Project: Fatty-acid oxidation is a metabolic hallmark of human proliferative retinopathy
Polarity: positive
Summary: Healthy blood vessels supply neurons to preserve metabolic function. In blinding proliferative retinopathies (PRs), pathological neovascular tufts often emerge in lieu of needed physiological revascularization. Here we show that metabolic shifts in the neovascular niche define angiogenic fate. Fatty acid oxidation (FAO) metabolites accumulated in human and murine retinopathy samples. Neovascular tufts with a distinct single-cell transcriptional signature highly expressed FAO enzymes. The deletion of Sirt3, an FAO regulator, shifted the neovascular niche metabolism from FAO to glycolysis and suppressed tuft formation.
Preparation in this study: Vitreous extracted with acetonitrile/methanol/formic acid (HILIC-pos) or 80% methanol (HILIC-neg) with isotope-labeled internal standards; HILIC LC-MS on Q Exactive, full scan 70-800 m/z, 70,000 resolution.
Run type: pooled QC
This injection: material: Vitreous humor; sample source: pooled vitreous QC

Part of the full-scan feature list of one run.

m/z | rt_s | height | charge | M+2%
135.977 | 479 | 1.6e5 | - | -
76.039 | 479 | 1.6e5 | - | -
271.952 | 479 | 1.1e5 | - | -
226.951 | 479 | 4.3e5 | - | -
175.082 | 479 | 1.4e5 | - | -
255.978 | 479 | 1.1e5 | - | -
608.312 | 480 | 1.7e5 | 1 | -
110.060 | 480 | 1.6e5 | - | -
213.038 | 480 | 1.0e5 | - | -
90.091 | 480 | 9.8e5 | 1 | -
138.055 | 480 | 5.3e5 | 1 | -
116.107 | 480 | 4.8e5 | 1 | -
622.291 | 480 | 2.3e5 | 1 | -
141.000 | 481 | 7.9e5 | - | -
208.972 | 481 | 6.4e5 | - | -
244.154 | 481 | 7.6e5 | 1 | -
192.999 | 481 | 5.6e5 | 1 | 7
155.081 | 481 | 1.1e5 | - | -
146.081 | 482 | 6.3e5 | - | -
177.025 | 482 | 4.6e5 | - | -
87.055 | 482 | 2.2e5 | - | -
133.061 | 482 | 1.0e6 | 1 | -
327.015 | 482 | 1.6e5 | - | -
342.989 | 482 | 1.2e5 | - | -
413.063 | 482 | 1.0e5 | - | -
222.988 | 483 | 1.5e6 | - | -
427.079 | 483 | 3.8e5 | - | -
443.053 | 483 | 2.8e5 | - | -
345.075 | 483 | 2.2e5 | - | -
361.049 | 483 | 1.9e5 | - | -
224.986 | 483 | 1.8e5 | - | -
595.129 | 483 | 1.7e5 | - | -
250.178 | 483 | 9.8e4 | - | -
131.118 | 483 | 1.3e6 | 1 | -
513.127 | 483 | 5.4e5 | 1 | -
391.039 | 483 | 4.7e5 | 1 | 17
529.100 | 483 | 3.0e5 | - | -
681.177 | 483 | 1.8e5 | - | -
697.151 | 483 | 1.3e5 | - | -
375.065 | 484 | 1.5e6 | 1 | 9
114.091 | 484 | 1.3e6 | 1 | -
360.094 | 484 | 3.4e5 | - | -
727.141 | 484 | 2.4e5 | 1 | 14
155.043 | 484 | 2.3e5 | - | -
535.129 | 484 | 1.4e5 | - | -
559.090 | 485 | 4.9e5 | 1 | 13
310.999 | 485 | 2.0e5 | - | -
479.050 | 485 | 1.5e5 | - | -
200.128 | 485 | 1.3e5 | - | -
214.084 | 485 | 1.1e5 | - | -
711.167 | 485 | 8.7e5 | - | -
537.098 | 486 | 5.3e5 | 1 | -
170.055 | 486 | 4.3e5 | - | -
193.058 | 486 | 3.8e5 | - | -
347.065 | 486 | 3.6e5 | - | -
166.086 | 486 | 3.6e5 | 1 | -
721.122 | 486 | 3.4e5 | - | -
102.055 | 486 | 2.7e5 | - | -
186.029 | 486 | 1.7e5 | - | -
171.076 | 486 | 8.1e5 | 1 | -
148.073 | 486 | 7.3e5 | - | -
168.006 | 486 | 6.6e5 | 1 | -
369.047 | 486 | 4.9e5 | 1 | 25
337.109 | 486 | 3.3e5 | - | -
304.175 | 486 | 2.5e5 | - | -
231.145 | 486 | 2.1e5 | - | -
147.279 | 486 | 2.1e5 | - | -
129.066 | 486 | 2.0e5 | - | -
169.308 | 486 | 1.4e5 | - | -
331.092 | 486 | 1.3e5 | - | -
146.875 | 486 | 1.0e5 | - | -
106.086 | 487 | 6.1e5 | - | -
242.022 | 487 | 5.6e5 | 1 | 11
171.062 | 487 | 3.7e5 | - | -
553.071 | 487 | 2.4e5 | - | -
124.037 | 487 | 2.1e5 | - | -
712.171 | 487 | 2.1e5 | - | -
532.120 | 487 | 1.2e5 | - | -
151.051 | 487 | 1.0e5 | - | -
184.097 | 487 | 1.0e5 | - | -
705.148 | 487 | 7.1e5 | 1 | 23
169.062 | 487 | 3.5e5 | - | -
208.017 | 487 | 2.6e5 | - | -
209.012 | 487 | 2.5e5 | - | -
169.064 | 487 | 1.8e5 | - | -
545.114 | 487 | 1.6e5 | 1 | -
155.107 | 487 | 1.1e5 | - | -
695.193 | 488 | 1.3e6 | 1 | 6
79.021 | 488 | 2.0e5 | - | -
268.983 | 488 | 1.5e5 | - | -
203.114 | 488 | 1.4e5 | - | -
205.086 | 488 | 1.1e5 | - | -
703.180 | 488 | 1.3e5 | 2 | -
619.155 | 488 | 1.2e5 | - | -
214.085 | 488 | 9.8e4 | - | -
128.071 | 489 | 1.3e5 | - | -
578.214 | 489 | 1.2e5 | - | -
402.182 | 489 | 1.1e5 | 1 | -
611.167 | 489 | 1.5e5 | 2 | -
443.053 | 489 | 1.0e5 | - | -
144.982 | 490 | 1.2e6 | - | -
83.060 | 490 | 6.0e5 | - | -
427.079 | 490 | 3.1e5 | - | -
595.130 | 490 | 1.3e5 | - | -
327.015 | 490 | 1.6e5 | - | -
140.107 | 490 | 1.0e5 | - | -
254.136 | 490 | 9.6e4 | - | -
496.136 | 491 | 3.9e5 | 1 | -
250.178 | 491 | 1.5e5 | - | -
117.074 | 491 | 1.7e6 | 1 | -
328.085 | 491 | 2.5e5 | 1 | -
465.131 | 491 | 1.2e5 | - | -
217.107 | 492 | 6.2e5 | - | -
151.144 | 492 | 3.8e5 | - | -
297.080 | 492 | 1.6e5 | - | -
396.073 | 492 | 1.2e5 | - | -
160.034 | 492 | 1.5e6 | 1 | -
176.008 | 492 | 2.7e5 | - | -
296.009 | 492 | 1.5e5 | - | -
173.081 | 492 | 1.2e5 | - | -
77.079 | 494 | 9.5e5 | 1 | -
141.000 | 494 | 7.8e5 | - | -
98.058 | 494 | 1.0e5 | - | -
149.023 | 494 | 5.9e5 | - | -
135.101 | 494 | 5.3e5 | - | -
158.964 | 495 | 1.5e5 | - | -
142.948 | 495 | 1.0e5 | - | -
226.951 | 496 | 4.1e5 | - | -
217.129 | 496 | 3.1e5 | 1 | -
164.930 | 496 | 1.6e5 | - | -
266.152 | 496 | 1.2e5 | 1 | -
290.160 | 497 | 1.2e6 | 1 | -
274.060 | 497 | 1.1e5 | - | -
268.052 | 498 | 1.2e6 | 1 | 5
252.078 | 498 | 7.1e5 | 1 | 4
83.060 | 498 | 5.6e5 | 1 | -
242.925 | 498 | 1.5e5 | - | -
274.085 | 498 | 1.1e5 | - | -
186.106 | 498 | 2.6e5 | 1 | -
184.985 | 499 | 8.6e5 | - | -
132.077 | 499 | 4.4e5 | - | -
125.986 | 499 | 4.1e5 | - | -
170.032 | 499 | 3.9e5 | - | -
202.118 | 499 | 2.4e5 | 1 | -
166.086 | 499 | 2.2e5 | - | -
90.977 | 499 | 1.9e5 | - | -
217.107 | 500 | 7.0e5 | - | -
152.022 | 501 | 5.5e5 | - | -
143.959 | 501 | 4.0e5 | - | -
214.095 | 501 | 9.8e4 | - | -
125.090 | 501 | 4.3e5 | - | -
171.149 | 502 | 1.7e6 | - | -
142.086 | 502 | 2.3e5 | - | -
276.180 | 502 | 1.9e5 | - | -
137.071 | 502 | 1.4e6 | 1 | -
114.066 | 502 | 1.1e6 | 1 | -
100.076 | 502 | 4.8e5 | - | -
253.983 | 502 | 1.4e5 | - | -
176.041 | 503 | 1.3e6 | 1 | -
248.164 | 503 | 4.7e5 | 1 | -
312.015 | 503 | 1.2e5 | - | -
307.110 | 503 | 1.3e6 | 1 | -
416.197 | 503 | 5.1e5 | 1 | -
438.179 | 503 | 4.6e5 | 1 | -
329.092 | 503 | 2.9e5 | - | -
192.014 | 503 | 2.6e5 | - | -
460.161 | 503 | 1.4e5 | - | -
151.096 | 503 | 1.4e5 | - | -
339.047 | 503 | 1.3e5 | - | -
547.267 | 503 | 1.3e5 | - | -
341.048 | 503 | 1.1e5 | - | -
214.084 | 503 | 1.0e5 | - | -
323.084 | 503 | 1.0e5 | - | -
109.101 | 503 | 9.7e4 | - | -
263.146 | 504 | 1.5e6 | 1 | -
114.091 | 504 | 7.7e5 | - | -
155.056 | 504 | 2.2e5 | - | -
249.173 | 504 | 1.8e5 | - | -
137.045 | 504 | 1.4e5 | - | -
115.050 | 504 | 1.2e5 | - | -
152.022 | 504 | 1.2e6 | 1 | 8
247.160 | 504 | 1.2e5 | - | -
219.174 | 504 | 1.1e5 | - | -
351.136 | 504 | 1.0e5 | - | -
138.995 | 505 | 7.5e5 | - | -
97.969 | 505 | 2.3e5 | - | -
287.889 | 505 | 1.5e5 | - | -
165.113 | 505 | 1.3e5 | - | -
183.986 | 505 | 1.1e5 | - | -
142.959 | 505 | 1.0e5 | - | -
159.076 | 505 | 1.5e6 | 1 | -
176.103 | 505 | 1.4e6 | 1 | -
198.085 | 505 | 5.2e5 | - | -
105.104 | 506 | 4.2e5 | - | -
220.067 | 506 | 2.8e5 | - | -
240.102 | 506 | 2.2e5 | 1 | -
139.988 | 506 | 1.3e6 | - | -
141.000 | 506 | 7.2e5 | 1 | -
226.951 | 508 | 1.5e5 | - | -
240.120 | 508 | 1.1e5 | - | -
216.063 | 508 | 9.5e4 | - | -
276.144 | 508 | 8.1e5 | 1 | -
146.980 | 508 | 6.1e5 | - | -
116.107 | 509 | 9.7e4 | - | -
189.123 | 509 | 1.7e5 | - | -
173.081 | 509 | 1.2e5 | - | -
341.168 | 509 | 1.1e5 | - | -
161.100 | 510 | 1.2e6 | 1 | -
159.065 | 510 | 1.2e5 | - | -
175.108 | 510 | 2.3e5 | - | -
224.012 | 510 | 9.7e4 | - | -
181.988 | 511 | 6.6e5 | 1 | -
306.895 | 511 | 1.5e5 | - | -
140.962 | 511 | 5.0e5 | - | -
276.119 | 512 | 3.0e5 | 1 | -
181.014 | 512 | 1.8e5 | - | -
187.984 | 512 | 1.0e5 | - | -
161.136 | 513 | 1.3e6 | 1 | -
99.512 | 513 | 2.0e5 | - | -
226.012 | 513 | 4.4e5 | 1 | 38
188.978 | 513 | 3.2e5 | - | -
125.972 | 513 | 2.8e5 | - | -
112.018 | 513 | 2.2e5 | - | -
266.152 | 513 | 1.2e5 | - | -
127.968 | 513 | 1.0e5 | - | -
117.980 | 513 | 9.9e4 | - | -
111.020 | 514 | 5.6e5 | - | -
118.086 | 514 | 5.0e5 | 1 | -
163.965 | 514 | 2.1e5 | - | -
115.964 | 514 | 1.9e5 | - | -
182.022 | 514 | 1.8e5 | - | -
110.071 | 514 | 1.3e5 | - | -
98.961 | 514 | 1.1e5 | - | -
141.000 | 514 | 8.8e5 | 1 | -
161.969 | 514 | 6.3e5 | - | -
264.119 | 514 | 2.5e5 | 1 | -
116.972 | 514 | 1.8e5 | - | -
147.952 | 514 | 1.1e5 | - | -
235.169 | 514 | 1.1e5 | - | -
144.989 | 514 | 9.6e4 | - | -
217.107 | 515 | 7.7e5 | - | -
161.038 | 515 | 4.7e5 | - | -
114.956 | 515 | 2.6e5 | - | -
114.091 | 515 | 7.6e5 | - | -
98.961 | 515 | 1.1e5 | - | -
185.983 | 515 | 9.6e4 | - | -
128.019 | 516 | 9.7e5 | - | -
104.070 | 517 | 1.0e6 | 1 | -
112.006 | 517 | 1.6e6 | - | -
123.040 | 517 | 1.5e6 | - | -
206.140 | 517 | 4.3e5 | - | -
124.041 | 518 | 3.3e5 | - | -
73.532 | 518 | 1.0e5 | - | -
214.084 | 518 | 9.9e4 | - | -
95.044 | 519 | 8.6e5 | - | -
151.032 | 519 | 4.9e5 | - | -
83.037 | 519 | 4.8e5 | - | -
257.939 | 519 | 4.0e5 | 1 | 40
275.950 | 519 | 1.2e5 | - | -
273.949 | 519 | 1.2e5 | - | -
298.966 | 519 | 3.3e5 | 1 | 32
270.971 | 519 | 1.0e5 | - | -
124.041 | 520 | 7.3e5 | - | -
193.062 | 520 | 3.9e5 | 1 | -
307.122 | 520 | 2.6e5 | - | -
425.952 | 520 | 2.4e5 | 1 | -
400.939 | 520 | 2.1e5 | - | -
281.979 | 520 | 1.5e5 | 1 | -
180.073 | 520 | 1.2e5 | - | -
224.990 | 520 | 9.5e5 | 1 | 16
309.974 | 520 | 7.5e5 | 1 | 38
83.037 | 520 | 7.2e5 | - | -
268.948 | 520 | 6.5e5 | 1 | 33
152.032 | 520 | 6.1e5 | 1 | 18
286.958 | 520 | 5.5e5 | - | -
255.091 | 520 | 5.3e5 | 1 | -
337.969 | 520 | 5.1e5 | - | -
164.067 | 520 | 4.6e5 | 1 | 22
141.051 | 520 | 4.4e5 | 1 | 16
73.532 | 520 | 4.1e5 | - | -
114.558 | 520 | 4.0e5 | - | -
423.954 | 520 | 3.7e5 | - | -
200.973 | 520 | 3.5e5 | - | -
296.965 | 520 | 2.9e5 | - | -
288.956 | 520 | 2.7e5 | - | -
269.011 | 520 | 2.6e5 | - | -
218.983 | 520 | 2.6e5 | - | -
378.996 | 520 | 2.4e5 | - | -
151.246 | 520 | 2.2e5 | - | -
250.950 | 520 | 2.2e5 | - | -
277.073 | 520 | 2.1e5 | - | -
203.006 | 520 | 1.7e5 | - | -
269.961 | 520 | 1.5e5 | - | -
402.936 | 520 | 1.4e5 | - | -
155.030 | 520 | 1.4e5 | - | -
401.939 | 520 | 1.3e5 | - | -
165.051 | 520 | 1.2e5 | - | -
237.021 | 520 | 1.1e5 | - | -
382.940 | 520 | 1.1e5 | - | -
150.825 | 520 | 1.1e5 | - | -
315.954 | 520 | 1.1e5 | - | -
332.964 | 520 | 1.1e5 | - | -
379.996 | 520 | 1.0e5 | - | -
295.968 | 520 | 1.0e5 | - | -
227.984 | 520 | 9.8e4 | - | -
243.000 | 521 | 1.7e6 | 1 | 12
94.545 | 521 | 1.1e6 | - | -
83.536 | 521 | 8.2e5 | - | -
94.547 | 521 | 7.1e5 | - | -
291.976 | 521 | 6.6e5 | 1 | 30
268.960 | 521 | 4.2e5 | - | -
170.046 | 521 | 4.1e5 | - | -
83.039 | 521 | 4.0e5 | - | -
355.980 | 521 | 3.7e5 | - | -
240.953 | 521 | 2.8e5 | - | -
339.967 | 521 | 2.4e5 | 1 | -
314.953 | 521 | 2.3e5 | - | -
424.955 | 521 | 2.1e5 | - | -
338.970 | 521 | 2.0e5 | - | -
323.091 | 521 | 1.9e5 | - | -
357.977 | 521 | 1.8e5 | - | -
296.942 | 521 | 1.6e5 | - | -
327.985 | 521 | 1.6e5 | - | -
356.980 | 521 | 1.6e5 | - | -
405.956 | 521 | 1.2e5 | - | -
380.993 | 521 | 1.1e5 | - | -
219.984 | 521 | 9.6e4 | - | -
166.086 | 521 | 2.7e5 | - | -
182.962 | 521 | 2.1e5 | - | -
287.959 | 521 | 2.0e5 | - | -
245.994 | 521 | 1.4e5 | - | -
239.016 | 521 | 1.1e5 | - | -
382.928 | 521 | 1.0e5 | - | -
202.970 | 521 | 1.0e5 | - | -
255.939 | 522 | 4.3e5 | 1 | -
146.030 | 522 | 4.2e5 | 1 | 20
197.041 | 522 | 1.8e5 | - | -
91.542 | 522 | 1.6e5 | - | -
258.963 | 522 | 1.2e5 | - | -
95.545 | 522 | 1.1e5 | - | -
130.086 | 522 | 1.3e6 | - | -
144.102 | 522 | 7.7e5 | - | -
163.123 | 522 | 5.1e5 | 1 | -
100.024 | 522 | 3.6e5 | - | -
262.165 | 522 | 1.5e5 | - | -
151.029 | 522 | 1.1e5 | - | -
318.937 | 522 | 9.6e4 | - | -
83.060 | 523 | 7.1e5 | - | -
262.128 | 523 | 2.8e5 | - | -
245.161 | 523 | 2.4e5 | - | -
146.092 | 524 | 2.9e5 | - | -
260.149 | 525 | 2.9e5 | - | -
166.053 | 525 | 1.3e5 | - | -
203.139 | 525 | 1.2e5 | - | -
266.927 | 526 | 1.0e5 | - | -
239.966 | 527 | 9.0e5 | 1 | 12
280.993 | 527 | 4.3e5 | 1 | 12
257.977 | 527 | 3.5e5 | 1 | 13
216.950 | 527 | 2.0e5 | - | -
198.940 | 527 | 1.9e5 | - | -
176.128 | 527 | 1.7e5 | - | -
171.149 | 528 | 1.6e6 | - | -
204.117 | 528 | 5.2e5 | - | -
81.520 | 528 | 4.7e5 | - | -
230.186 | 528 | 1.4e5 | - | -
167.009 | 528 | 1.4e5 | - | -
146.980 | 528 | 7.7e5 | - | -
330.170 | 528 | 3.5e5 | 2 | -
193.974 | 528 | 3.2e5 | - | -
273.917 | 528 | 1.7e5 | - | -
266.152 | 528 | 1.7e5 | - | -
162.007 | 528 | 9.6e4 | - | -
232.928 | 529 | 9.9e5 | - | -
273.955 | 529 | 8.1e5 | - | -
282.905 | 529 | 7.6e5 | 1 | -
474.833 | 529 | 1.9e5 | - | -
250.178 | 529 | 1.9e5 | - | -
172.133 | 529 | 1.9e5 | - | -
70.013 | 529 | 1.7e5 | - | -
259.937 | 529 | 1.6e5 | - | -
102.970 | 529 | 1.5e5 | - | -
207.130 | 529 | 1.2e5 | - | -
339.068 | 529 | 1.1e5 | - | -
250.939 | 529 | 1.1e5 | - | -
147.990 | 529 | 1.0e5 | - | -
145.049 | 530 | 9.7e5 | 1 | -
226.105 | 530 | 9.3e5 | 1 | -
185.023 | 530 | 9.3e5 | - | -
296.971 | 530 | 9.0e5 | 1 | -
99.531 | 530 | 6.0e5 | - | -
242.079 | 530 | 5.5e5 | 1 | 11
205.120 | 530 | 5.1e5 | - | -
385.902 | 530 | 3.2e5 | - | -
102.535 | 530 | 2.2e5 | - | -
126.983 | 530 | 1.8e5 | - | -
183.005 | 530 | 1.6e5 | - | -
97.991 | 530 | 1.6e5 | - | -
394.858 | 530 | 1.6e5 | - | -
91.027 | 530 | 1.4e5 | - | -
123.049 | 530 | 1.2e5 | - | -
